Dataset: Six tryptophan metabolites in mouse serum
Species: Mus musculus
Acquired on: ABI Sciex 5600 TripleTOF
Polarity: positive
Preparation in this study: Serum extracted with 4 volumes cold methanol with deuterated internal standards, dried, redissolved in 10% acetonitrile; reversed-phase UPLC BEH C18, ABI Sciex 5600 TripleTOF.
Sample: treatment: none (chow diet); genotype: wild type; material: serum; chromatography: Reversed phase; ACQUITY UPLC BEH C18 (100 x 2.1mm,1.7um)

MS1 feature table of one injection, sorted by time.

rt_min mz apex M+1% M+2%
1.90 411.021 3.3e2 - -
1.90 164.921 2.3e2 - -
1.90 194.950 2.0e2 - -
1.94 204.978 5.1e2 - -
1.94 263.019 3.6e2 - -
1.94 309.043 2.7e2 - -
1.94 161.959 1.5e2 - -
1.99 175.047 5.5e2 - -
1.99 408.094 5.5e2 - -
1.99 127.036 4.5e2 - -
1.99 217.986 3.2e2 - -
1.99 371.099 2.6e2 - -
1.99 379.054 1.7e2 - -
1.99 366.060 1.5e2 - -
1.99 329.077 1.1e2 - -
1.99 265.021 9.9e1 - -
1.99 55.934 9.1e1 - -
2.03 335.121 3.1e2 - -
2.03 143.956 1.9e2 - -
2.03 350.997 1.5e2 - -
2.03 62.866 1.0e2 - -
2.12 334.146 4.1e2 - -
2.12 203.972 2.9e2 - -
2.12 375.076 1.6e2 - -
2.16 154.083 2.1e3 - -
2.16 153.065 1.4e3 - -
2.16 447.198 8.8e2 - -
2.16 437.062 6.9e2 - -
2.16 135.448 5.6e2 - -
2.16 167.416 4.3e2 - -
2.16 131.691 4.1e2 - -
2.16 184.061 4.0e2 - -
2.16 115.010 3.0e2 - -
2.16 85.831 2.9e2 - -
2.16 415.086 2.7e2 - -
2.16 388.938 2.7e2 - -
2.16 88.801 1.8e2 - -
2.16 154.965 1.7e2 - -
2.20 176.066 9.1e2 - -
2.20 339.093 7.2e2 - -
